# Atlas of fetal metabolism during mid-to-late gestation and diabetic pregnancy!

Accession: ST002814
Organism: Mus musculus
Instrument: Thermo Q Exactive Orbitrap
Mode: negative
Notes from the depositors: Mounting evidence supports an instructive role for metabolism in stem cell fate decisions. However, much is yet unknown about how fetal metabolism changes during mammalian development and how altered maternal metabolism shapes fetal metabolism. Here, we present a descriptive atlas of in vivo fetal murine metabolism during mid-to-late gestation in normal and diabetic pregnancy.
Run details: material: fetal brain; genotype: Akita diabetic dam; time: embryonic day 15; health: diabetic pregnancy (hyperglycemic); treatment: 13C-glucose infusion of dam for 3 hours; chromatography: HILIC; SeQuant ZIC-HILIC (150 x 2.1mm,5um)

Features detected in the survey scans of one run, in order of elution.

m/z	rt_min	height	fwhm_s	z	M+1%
228.930	2.77	2.3e4	83	-	-
111.007	2.77	2.1e4	29	-	-
173.956	2.77	2.1e4	89	-	-
114.956	2.77	1.6e4	109	-	-
125.899	2.77	1.5e4	23	-	-
392.030	2.77	1.5e4	61	-	-
172.956	2.82	2.1e5	86	-	-
206.045	2.82	1.5e5	153	-	-
177.021	2.82	1.3e5	35	-	-
377.140	2.82	4.1e4	99	-	-
228.050	2.82	3.3e4	35	-	-
99.007	2.82	3.0e4	41	-	-
140.976	2.82	3.0e4	112	-	-
184.953	2.82	2.8e4	96	-	-
154.946	2.82	2.6e4	80	-	-
145.024	2.82	2.6e4	35	-	-
188.001	2.82	2.6e4	16	-	-
215.046	2.82	2.6e4	89	-	-
235.952	2.82	2.0e4	55	-	-
277.118	2.82	2.0e4	42	-	-
174.953	2.82	1.9e4	64	-	-
232.923	2.82	1.9e4	74	-	-
158.026	2.82	1.8e4	32	-	-
182.926	2.82	1.4e4	32	-	-
94.954	2.82	1.3e4	32	-	-
113.034	2.88	7.7e4	29	-	-
298.912	2.88	4.5e4	96	-	-
290.028	2.88	4.2e4	86	-	-
220.935	2.88	3.9e4	124	-	-
187.107	2.88	2.5e4	80	-	-
137.034	2.88	2.2e4	99	-	-
210.043	2.88	2.2e4	39	-	-
211.036	2.88	1.9e4	39	-	-
114.018	2.88	1.4e4	87	-	-
201.086	2.88	1.4e4	48	-	-
260.928	2.88	1.3e4	35	-	-
217.118	2.93	4.2e4	48	-	-
160.096	2.93	3.0e4	64	-	-
119.070	2.93	2.3e4	26	-	-
376.121	2.93	1.9e4	35	-	-
168.998	2.93	1.5e4	26	-	-
167.045	2.93	1.4e4	55	-	-
100.021	2.93	1.4e4	64	-	-
255.047	2.93	1.3e4	22	-	-
217.002	2.99	2.1e5	42	1	6
162.021	2.99	1.1e5	39	-	-
133.990	2.99	7.9e4	29	-	-
158.044	2.99	5.9e4	48	-	-
192.032	2.99	5.8e4	42	-	-
223.074	2.99	5.1e4	45	-	-
255.088	2.99	4.2e4	42	-	-
197.962	2.99	3.0e4	23	-	-
397.171	2.99	2.5e4	29	-	-
460.191	2.99	2.5e4	23	-	-
152.045	2.99	2.3e4	42	-	-
164.985	2.99	2.2e4	29	-	-
311.048	2.99	1.5e4	19	-	-
325.106	2.99	1.4e4	35	-	-
227.066	3.04	1.9e5	32	1	15
290.062	3.04	7.2e4	29	-	-
243.134	3.04	5.8e4	96	-	-
281.088	3.04	3.1e4	39	-	-
263.043	3.04	2.8e4	29	-	-
249.048	3.04	2.7e4	19	-	-
136.998	3.04	2.5e4	19	-	-
284.088	3.04	2.2e4	39	-	-
203.001	3.04	1.9e4	16	-	-
184.968	3.04	1.9e4	61	-	-
445.076	3.04	1.6e4	23	-	-
103.042	3.04	1.6e4	42	-	-
438.153	3.04	1.5e4	26	-	-
186.039	3.04	1.5e4	22	-	-
138.054	3.04	1.3e4	52	-	-
186.149	3.09	3.5e4	48	-	-
149.045	3.09	3.2e4	45	-	-
222.076	3.09	3.0e4	48	-	-
103.035	3.09	1.7e4	32	-	-
105.043	3.09	1.4e4	32	-	-
134.971	3.09	1.4e4	80	-	-
446.176	3.15	1.6e5	32	1	20
262.066	3.15	6.4e4	45	-	-
310.114	3.15	2.7e4	39	-	-
259.013	3.15	2.7e4	48	-	-
184.894	3.15	2.5e4	45	-	-
320.894	3.15	2.2e4	87	-	-
388.135	3.15	2.1e4	26	-	-
136.990	3.15	2.0e4	45	-	-
103.066	3.15	1.8e4	32	-	-
224.066	3.15	1.5e4	35	-	-
261.043	3.15	1.5e4	38	-	-
225.087	3.15	1.3e4	58	-	-
198.953	3.20	8.1e4	124	-	-
252.087	3.20	5.6e4	45	-	-
218.093	3.20	4.0e4	54	-	-
436.113	3.20	3.6e4	32	-	-
218.064	3.20	3.6e4	29	-	-
230.138	3.20	3.4e4	51	-	-
111.007	3.20	3.4e4	26	-	-
162.067	3.20	3.3e4	55	-	-
256.058	3.20	2.7e4	61	-	-
77.013	3.20	1.9e4	109	-	-
86.023	3.20	1.6e4	102	-	-
163.070	3.25	1.2e5	45	1	11
218.015	3.25	5.1e4	29	-	-
309.111	3.25	4.0e4	51	-	-
451.171	3.25	3.8e4	45	-	-
379.170	3.25	3.8e4	38	-	-
138.018	3.25	2.7e4	277	-	-
218.088	3.25	2.3e4	42	-	-
215.102	3.25	2.2e4	61	-	-
244.099	3.25	1.9e4	45	-	-
103.011	3.25	1.7e4	51	-	-
136.006	3.25	1.7e4	23	-	-
200.002	3.25	1.6e4	102	-	-
704.390	3.25	1.6e4	32	-	-
256.076	3.25	1.3e4	22	-	-
392.067	3.31	1.7e5	35	1	16
429.189	3.31	9.2e4	45	1	19
400.052	3.31	9.1e4	42	1	18
163.017	3.31	7.7e4	29	-	-
218.187	3.31	5.2e4	48	-	-
146.081	3.31	4.9e4	48	-	-
218.018	3.31	4.0e4	54	-	-
208.027	3.31	3.5e4	35	-	-
254.079	3.31	3.5e4	39	-	-
321.079	3.31	3.2e4	48	-	-
182.045	3.31	3.0e4	29	-	-
179.034	3.31	2.4e4	38	-	-
344.145	3.31	1.8e4	61	-	-
422.035	3.31	1.5e4	38	-	-
346.048	3.31	1.5e4	32	-	-
110.987	3.31	1.4e4	16	-	-
218.119	3.31	1.3e4	35	-	-
111.050	3.31	1.3e4	19	-	-
281.098	3.36	1.9e5	38	1	10
212.001	3.36	1.8e5	19	-	-
132.011	3.36	1.4e5	38	-	-
215.066	3.36	7.5e4	45	-	-
90.017	3.36	5.1e4	32	-	-
459.194	3.36	4.0e4	35	-	-
456.233	3.36	3.7e4	35	-	-
445.198	3.36	2.9e4	35	-	-
399.056	3.36	2.7e4	35	-	-
184.935	3.36	2.7e4	32	-	-
151.011	3.36	2.0e4	22	-	-
171.076	3.36	1.9e4	90	-	-
237.054	3.36	1.8e4	29	-	-
411.088	3.36	1.7e4	55	-	-
314.134	3.36	1.6e4	55	-	-
152.034	3.36	1.5e4	96	-	-
236.003	3.36	1.4e4	51	-	-
261.149	3.36	1.3e4	80	-	-
180.040	3.42	4.9e4	42	-	-
276.930	3.42	4.7e4	165	-	-
266.088	3.42	3.3e4	42	-	-
221.029	3.42	2.6e4	42	-	-
218.116	3.42	2.5e4	42	-	-
197.956	3.42	2.4e4	99	-	-
344.058	3.42	1.6e4	32	-	-
407.145	3.42	1.3e4	29	-	-
322.076	3.47	1.2e5	48	-	-
180.032	3.47	1.1e5	48	-	-
258.920	3.47	6.2e4	162	-	-
218.113	3.47	6.1e4	48	-	-
218.111	3.47	4.8e4	48	-	-
257.077	3.47	3.8e4	32	-	-
336.897	3.47	2.7e4	153	-	-
138.986	3.47	2.1e4	109	-	-
166.064	3.47	1.9e4	109	-	-
410.040	3.47	1.8e4	67	-	-
165.054	3.47	1.8e4	42	-	-
218.059	3.47	1.7e4	38	-	-
363.140	3.47	1.4e4	16	-	-
182.936	3.52	1.3e5	83	-	-
88.039	3.52	8.9e4	54	-	-
144.029	3.52	7.8e4	45	-	-
218.068	3.52	7.5e4	45	-	-
409.181	3.52	5.8e4	29	-	-
99.007	3.52	2.3e4	16	-	-
133.059	3.52	2.1e4	35	-	-
408.113	3.57	1.2e5	26	1	14
164.001	3.57	1.1e5	35	-	-
182.987	3.57	1.0e5	32	-	-
394.091	3.57	5.5e4	26	-	-
256.093	3.57	5.4e4	38	-	-
184.932	3.57	3.8e4	35	-	-
167.015	3.57	3.8e4	22	-	-
218.190	3.57	3.4e4	42	-	-
219.100	3.57	2.4e4	54	-	-
94.982	3.57	1.3e4	64	-	-
161.007	3.63	2.0e5	64	-	-
166.038	3.63	7.8e4	26	-	-
166.009	3.63	6.2e4	16	-	-
210.985	3.63	4.8e4	32	-	-
400.090	3.63	3.9e4	51	-	-
166.045	3.63	3.4e4	26	-	-
407.109	3.63	3.0e4	22	-	-
489.100	3.63	2.8e4	22	-	-
112.039	3.63	2.5e4	80	-	-
210.079	3.63	2.4e4	118	-	-
110.974	3.63	2.3e4	22	-	-
430.095	3.63	2.2e4	19	-	-
120.995	3.63	2.1e4	29	-	-
379.014	3.68	2.4e5	26	1	14
165.993	3.68	9.8e4	35	-	-
105.045	3.68	6.3e4	13	-	-
166.029	3.68	3.9e4	67	-	-
243.080	3.68	2.6e4	48	-	-
166.021	3.68	2.3e4	112	-	-
174.054	3.68	2.0e4	29	-	-
306.025	3.68	1.9e4	26	-	-
422.072	3.68	1.6e4	19	-	-
218.145	3.68	1.6e4	19	-	-
250.977	3.68	1.4e4	19	-	-
134.046	3.74	2.1e5	51	-	-
187.998	3.74	1.3e5	35	-	-
79.955	3.74	1.0e5	29	-	-
326.123	3.74	6.6e4	54	-	-
181.026	3.74	4.3e4	54	-	-
355.024	3.74	4.2e4	23	-	-
202.071	3.74	3.9e4	86	-	-
182.996	3.74	3.4e4	96	-	-
327.084	3.74	3.2e4	47	-	-
100.002	3.74	2.6e4	29	-	-
443.955	3.74	2.4e4	19	-	-
461.965	3.74	2.4e4	16	-	-
94.969	3.74	2.3e4	32	-	-
378.009	3.74	1.9e4	19	-	-
355.060	3.74	1.9e4	19	-	-
340.981	3.74	1.7e4	22	-	-
371.035	3.74	1.6e4	23	-	-
333.042	3.74	1.5e4	16	-	-
165.995	3.79	8.8e4	35	-	-
377.104	3.79	7.7e4	38	-	-
166.010	3.79	7.2e4	35	-	-
142.049	3.79	6.8e4	54	-	-
166.072	3.79	6.5e4	23	-	-
144.065	3.79	5.7e4	48	-	-
192.077	3.79	3.4e4	51	-	-
357.096	3.79	3.3e4	26	-	-
370.954	3.79	2.7e4	35	-	-
72.992	3.79	2.4e4	29	-	-
386.038	3.79	2.3e4	19	-	-
251.077	3.79	2.1e4	25	-	-
383.111	3.79	2.0e4	19	-	-
212.053	3.79	1.8e4	29	-	-
95.004	3.79	1.7e4	68	-	-
182.896	3.84	1.1e5	51	-	-
182.954	3.84	9.5e4	137	-	-
165.959	3.84	8.4e4	26	-	-
167.016	3.84	5.9e4	35	-	-
183.025	3.84	3.6e4	48	-	-
184.951	3.84	3.2e4	112	-	-
147.065	3.84	3.0e4	93	-	-
227.991	3.84	2.7e4	29	-	-
340.032	3.84	2.4e4	32	-	-
94.955	3.84	2.4e4	48	-	-
93.971	3.84	1.5e4	19	-	-
339.982	3.90	1.7e5	32	-	-
92.041	3.90	1.2e5	25	-	-
216.086	3.90	1.1e5	48	-	-
90.033	3.90	5.0e4	31	-	-
199.037	3.90	4.5e4	41	-	-
165.961	3.90	4.4e4	25	-	-
164.092	3.90	4.2e4	22	-	-
166.007	3.90	2.8e4	29	-	-
170.019	3.90	2.1e4	26	-	-
182.947	3.90	1.9e4	115	-	-
178.016	3.95	2.3e5	32	-	-
292.139	3.95	1.6e5	41	1	24
193.081	3.95	1.4e5	45	-	-
191.074	3.95	1.1e5	48	-	-
166.040	3.95	9.0e4	32	-	-
164.048	3.95	6.7e4	19	-	-
163.038	3.95	3.7e4	19	-	-
74.023	3.95	3.3e4	38	-	-
165.067	3.95	2.8e4	12	-	-
332.143	3.95	2.8e4	29	-	-
164.014	3.95	2.7e4	28	-	-
166.002	3.95	1.9e4	16	-	-
89.010	4.00	2.1e5	12	-	-
147.043	4.00	1.2e5	22	-	-
182.990	4.00	1.2e5	76	-	-
183.028	4.00	1.0e5	44	-	-
183.041	4.00	8.5e4	35	-	-
462.171	4.00	8.1e4	28	-	-
338.035	4.00	6.6e4	31	-	-
258.078	4.00	6.5e4	19	-	-
279.067	4.00	4.7e4	25	-	-
316.120	4.00	4.6e4	19	-	-
288.088	4.00	4.4e4	12	-	-
411.107	4.00	4.2e4	57	-	-
250.074	4.00	3.2e4	38	-	-
110.034	4.00	3.1e4	51	-	-
301.139	4.00	2.8e4	29	-	-
110.023	4.00	2.6e4	190	-	-
157.060	4.00	2.3e4	48	-	-
90.036	4.05	2.5e5	22	-	-
71.012	4.05	1.3e5	41	-	-
350.108	4.05	1.1e5	41	-	-
434.140	4.05	9.0e4	22	-	-
187.069	4.05	6.1e4	19	-	-
150.021	4.05	4.8e4	44	-	-
166.048	4.05	4.5e4	35	-	-
164.126	4.05	4.4e4	22	-	-
327.022	4.05	3.8e4	19	-	-
286.067	4.05	3.8e4	35	-	-
111.031	4.05	3.7e4	38	-	-
200.060	4.05	3.6e4	28	-	-
164.046	4.05	3.5e4	25	-	-
122.023	4.05	1.9e4	70	-	-
193.061	4.10	2.4e5	25	-	-
433.071	4.10	1.9e5	35	1	22
404.129	4.10	1.8e5	28	1	26
90.029	4.10	1.5e5	32	-	-
115.019	4.10	1.3e5	31	-	-
341.078	4.10	1.2e5	28	-	-
296.099	4.10	1.0e5	41	-	-
425.118	4.10	1.0e5	28	-	-
192.065	4.10	7.3e4	32	-	-
454.148	4.10	7.3e4	31	-	-
93.034	4.10	7.0e4	28	-	-
440.096	4.10	6.9e4	25	-	-
437.065	4.10	6.4e4	25	-	-
179.055	4.10	5.5e4	35	-	-
298.159	4.10	4.6e4	44	-	-
305.035	4.10	4.5e4	28	-	-
487.129	4.10	4.2e4	22	-	-
476.129	4.10	3.6e4	28	-	-
148.060	4.10	3.4e4	16	-	-
137.026	4.10	3.2e4	86	-	-
289.036	4.10	2.9e4	29	-	-
103.050	4.10	2.8e4	51	-	-
118.029	4.10	2.4e4	22	-	-
330.129	4.10	2.1e4	19	-	-
249.148	4.10	1.9e4	127	-	-
92.045	4.16	1.1e5	22	-	-
201.056	4.16	9.9e4	35	-	-
328.044	4.16	7.3e4	35	-	-
133.030	4.16	6.3e4	31	-	-
92.038	4.16	6.2e4	32	-	-
192.997	4.16	6.0e4	28	-	-
135.044	4.16	5.0e4	44	-	-
186.973	4.16	3.8e4	22	-	-
412.103	4.16	3.8e4	15	-	-
167.052	4.16	2.8e4	100	-	-
267.059	4.16	2.6e4	19	-	-
340.082	4.16	2.4e4	22	-	-
201.051	4.16	2.3e4	22	-	-
287.020	4.16	2.3e4	16	-	-
265.043	4.21	1.6e5	25	-	-
92.037	4.21	1.1e5	32	-	-
90.023	4.21	1.1e5	25	-	-
73.028	4.21	1.1e5	83	-	-
287.989	4.21	7.5e4	32	-	-
92.039	4.21	6.8e4	25	-	-
92.046	4.21	6.0e4	29	-	-
327.043	4.21	4.1e4	28	-	-
269.978	4.21	3.9e4	32	-	-
99.007	4.21	3.9e4	57	-	-
425.012	4.21	3.8e4	28	-	-
187.031	4.21	3.8e4	15	-	-
241.216	4.21	2.2e4	147	-	-
159.028	4.21	2.1e4	35	-	-
360.070	4.21	2.0e4	22	-	-
224.021	4.26	1.8e5	22	-	-
71.012	4.26	1.7e5	22	-	-
233.083	4.26	9.8e4	25	-	-
333.092	4.26	7.7e4	25	-	-
106.942	4.26	7.6e4	41	-	-
174.039	4.26	6.2e4	35	-	-
291.995	4.26	5.2e4	32	-	-
239.039	4.26	5.0e4	29	-	-
103.919	4.26	4.5e4	44	-	-
278.069	4.26	4.3e4	32	-	-
298.988	4.26	3.5e4	32	-	-
72.992	4.26	2.5e4	16	-	-
261.148	4.26	2.0e4	26	-	-
270.974	4.31	1.6e5	32	-	-
223.038	4.31	1.2e5	29	-	-
413.166	4.31	9.8e4	32	1	23
435.087	4.31	9.6e4	35	-	-
379.099	4.31	8.8e4	19	-	-
94.048	4.31	5.9e4	22	-	-
188.060	4.31	5.8e4	19	-	-
281.035	4.31	4.1e4	35	-	-
366.962	4.31	3.5e4	32	-	-
211.007	4.31	3.5e4	32	-	-
173.956	4.31	3.2e4	22	-	-
111.049	4.31	2.8e4	35	-	-
236.093	4.31	2.6e4	13	-	-
297.151	4.31	1.8e4	44	-	-
226.082	4.37	1.6e5	32	-	-
157.012	4.37	1.3e5	26	-	-
115.002	4.37	1.2e5	178	-	-
90.036	4.37	1.2e5	13	-	-
279.038	4.37	1.0e5	32	-	-
217.034	4.37	7.6e4	32	-	-
346.117	4.37	6.7e4	26	-	-
174.076	4.37	6.2e4	32	-	-
